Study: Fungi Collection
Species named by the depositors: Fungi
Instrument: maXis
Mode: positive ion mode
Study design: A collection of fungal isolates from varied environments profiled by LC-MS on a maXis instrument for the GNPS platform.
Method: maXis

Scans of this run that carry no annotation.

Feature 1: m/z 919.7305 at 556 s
{109.096, 10%}
{121.106, 19%}
{317.209, 14%}
{318.212, 9%}
{319.230, 27%}
{325.184, 10%}
{328.904, 16%}
{511.250, 8%}
{599.481, 16%}
{601.470, 11%}
{601.517, 15%}
{602.489, 9%}
{603.496, 12%}
{603.536, 11%}
{604.469, 8%}
{604.528, 14%}
{618.543, 9%}
{619.515, 11%}
{621.476, 11%}
{622.484, 13%}
{625.502, 8%}
{635.424, 9%}
{635.470, 16%}
{637.479, 34%}
{638.469, 21%}
{639.491, 19%}
{640.456, 8%}
{641.518, 13%}
{789.988, 12%}
{882.726, 13%}
{915.741, 11%}
{916.693, 14%}
{916.708, 9%}
{916.778, 23%}
{917.714, 94%}
{919.736, 100%}

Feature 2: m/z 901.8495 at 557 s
{95.099, 5%}
{111.131, 11%}
{121.116, 6%}
{161.157, 6%}
{165.138, 6%}
{221.266, 9%}
{263.265, 6%}
{278.259, 6%}
{321.266, 5%}
{599.568, 19%}
{600.584, 14%}
{602.569, 9%}
{603.586, 9%}
{604.568, 5%}
{604.618, 6%}
{617.620, 14%}
{619.586, 6%}
{621.559, 17%}
{622.554, 11%}
{896.839, 7%}
{896.879, 13%}
{897.803, 8%}
{897.863, 21%}
{898.860, 16%}
{899.858, 10%}
{899.905, 13%}
{901.850, 100%}

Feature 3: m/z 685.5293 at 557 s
{123.124, 10%}
{282.318, 5%}
{667.536, 7%}
{683.516, 5%}
{685.530, 100%}

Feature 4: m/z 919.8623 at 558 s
{109.118, 7%}
{123.134, 8%}
{265.290, 17%}
{317.252, 19%}
{319.272, 43%}
{320.265, 7%}
{321.273, 9%}
{321.296, 11%}
{323.309, 11%}
{340.311, 9%}
{545.992, 8%}
{581.538, 6%}
{601.613, 7%}
{602.606, 8%}
{623.578, 8%}
{635.576, 10%}
{637.561, 21%}
{638.555, 9%}
{638.600, 19%}
{639.521, 11%}
{639.584, 11%}
{640.555, 10%}
{640.597, 8%}
{790.084, 6%}
{790.121, 15%}
{882.803, 6%}
{915.783, 8%}
{915.843, 20%}
{916.763, 9%}
{916.799, 17%}
{916.859, 11%}
{917.846, 95%}
{919.868, 100%}

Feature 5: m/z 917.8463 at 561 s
{131.104, 6%}
{163.066, 9%}
{261.266, 11%}
{303.269, 6%}
{317.256, 19%}
{319.264, 19%}
{320.271, 9%}
{321.289, 12%}
{335.307, 6%}
{339.304, 11%}
{599.531, 6%}
{599.577, 6%}
{600.573, 7%}
{601.545, 6%}
{601.598, 8%}
{603.584, 8%}
{617.595, 10%}
{621.559, 11%}
{634.564, 7%}
{637.578, 13%}
{638.501, 6%}
{638.593, 9%}
{639.580, 10%}
{641.583, 8%}
{657.534, 6%}
{678.064, 8%}
{790.131, 7%}
{913.804, 14%}
{913.872, 10%}
{914.848, 23%}
{915.770, 10%}
{915.841, 16%}
{917.840, 100%}

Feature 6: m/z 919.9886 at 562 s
{123.153, 4%}
{149.165, 9%}
{219.259, 4%}
{265.333, 6%}
{283.232, 7%}
{317.281, 6%}
{317.308, 13%}
{319.312, 24%}
{320.314, 9%}
{321.326, 19%}
{322.331, 6%}
{359.355, 4%}
{600.634, 5%}
{601.664, 4%}
{603.674, 4%}
{617.634, 6%}
{619.718, 6%}
{621.674, 6%}
{637.631, 16%}
{637.674, 23%}
{638.591, 5%}
{638.642, 11%}
{639.634, 13%}
{639.678, 31%}
{640.627, 6%}
{640.684, 9%}
{641.661, 5%}
{641.698, 8%}
{790.235, 5%}
{880.014, 5%}
{915.967, 9%}
{915.988, 5%}
{916.987, 8%}
{917.045, 9%}
{917.972, 70%}
{919.998, 100%}

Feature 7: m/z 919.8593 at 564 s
{137.158, 7%}
{147.140, 6%}
{279.283, 9%}
{317.234, 15%}
{319.273, 41%}
{320.267, 6%}
{321.277, 11%}
{599.575, 15%}
{601.548, 11%}
{602.600, 9%}
{615.605, 7%}
{620.621, 7%}
{621.549, 9%}
{623.571, 10%}
{635.501, 9%}
{635.552, 9%}
{637.524, 24%}
{637.534, 36%}
{637.557, 23%}
{637.972, 11%}
{638.572, 16%}
{639.546, 17%}
{639.590, 13%}
{640.508, 6%}
{640.593, 12%}
{641.600, 9%}
{790.112, 9%}
{791.088, 9%}
{915.785, 8%}
{915.833, 9%}
{915.886, 13%}
{916.792, 9%}
{916.838, 13%}
{917.845, 100%}
{918.189, 7%}
{919.860, 91%}

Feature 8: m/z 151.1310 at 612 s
{120.082, 11%}
{134.097, 33%}
{135.105, 100%}
{136.106, 10%}
{151.132, 12%}

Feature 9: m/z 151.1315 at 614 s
{110.008, 4%}
{120.081, 14%}
{129.015, 5%}
{131.011, 4%}
{132.081, 3%}
{133.082, 3%}
{134.096, 31%}
{135.103, 100%}
{136.109, 14%}
{138.017, 6%}
{148.112, 3%}
{149.117, 3%}
{151.129, 25%}

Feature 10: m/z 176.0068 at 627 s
{97.994, 26%}
{98.991, 7%}
{106.999, 55%}
{107.998, 12%}
{108.998, 9%}
{116.005, 100%}
{125.012, 12%}
{126.007, 6%}
{134.946, 7%}
{137.001, 46%}
{138.000, 12%}
{138.997, 5%}
{140.014, 8%}
{146.007, 57%}
{147.003, 6%}

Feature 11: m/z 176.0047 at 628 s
{97.993, 58%}
{98.993, 11%}
{99.987, 7%}
{106.999, 87%}
{107.998, 19%}
{108.996, 6%}
{116.006, 79%}
{118.003, 14%}
{125.014, 46%}
{125.989, 7%}
{129.996, 12%}
{137.000, 57%}
{137.996, 12%}
{138.973, 8%}
{146.008, 100%}
{146.999, 13%}
{148.118, 5%}

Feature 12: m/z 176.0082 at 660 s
{89.981, 5%}
{90.988, 5%}
{97.995, 31%}
{98.981, 5%}
{99.988, 10%}
{101.004, 4%}
{106.998, 100%}
{107.994, 9%}
{108.995, 9%}
{116.005, 53%}
{117.005, 17%}
{117.996, 12%}
{125.010, 9%}
{126.005, 7%}
{136.999, 46%}
{137.993, 5%}
{138.996, 4%}
{140.013, 8%}
{146.007, 63%}
{147.006, 19%}
{147.997, 5%}

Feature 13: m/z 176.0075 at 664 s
{97.992, 49%}
{98.995, 15%}
{99.990, 6%}
{100.998, 7%}
{106.999, 73%}
{107.998, 7%}
{108.985, 9%}
{116.006, 100%}
{117.002, 7%}
{118.004, 5%}
{125.015, 10%}
{136.999, 34%}
{137.989, 6%}
{138.006, 9%}
{146.007, 47%}
{147.008, 13%}
{156.969, 7%}

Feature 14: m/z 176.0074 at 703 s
{97.993, 41%}
{98.988, 4%}
{99.986, 4%}
{107.000, 64%}
{107.998, 9%}
{108.991, 8%}
{116.005, 68%}
{117.003, 13%}
{122.942, 4%}
{125.008, 17%}
{126.008, 5%}
{129.986, 4%}
{137.000, 40%}
{137.986, 4%}
{138.002, 9%}
{138.951, 4%}
{146.007, 100%}
{147.003, 14%}
{147.990, 7%}
{156.938, 7%}
{156.970, 4%}
{158.007, 9%}

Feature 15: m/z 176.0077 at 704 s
{97.994, 38%}
{98.987, 7%}
{106.999, 71%}
{108.000, 9%}
{116.006, 100%}
{117.002, 19%}
{118.000, 14%}
{125.013, 22%}
{137.001, 68%}
{137.993, 14%}
{146.004, 86%}
{147.004, 10%}
{147.998, 6%}

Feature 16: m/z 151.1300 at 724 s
{90.010, 6%}
{106.067, 5%}
{108.017, 11%}
{120.083, 11%}
{134.095, 49%}
{135.103, 100%}
{136.112, 20%}
{138.015, 6%}
{139.022, 11%}
{151.129, 27%}

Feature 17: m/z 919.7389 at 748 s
{177.167, 39%}
{319.235, 68%}
{565.899, 39%}
{603.524, 46%}
{617.523, 100%}
{637.485, 84%}
{677.961, 71%}
{789.954, 76%}
{789.999, 45%}
{917.607, 64%}
{917.625, 48%}
{917.724, 87%}
{917.820, 60%}
{919.738, 87%}

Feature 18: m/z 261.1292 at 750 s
{109.102, 9%}
{181.158, 30%}
{182.165, 6%}
{222.190, 5%}
{261.130, 100%}

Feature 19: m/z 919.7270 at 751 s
{261.142, 24%}
{317.209, 26%}
{619.444, 22%}
{639.413, 21%}
{640.465, 34%}
{917.655, 38%}
{917.737, 100%}
{919.737, 76%}
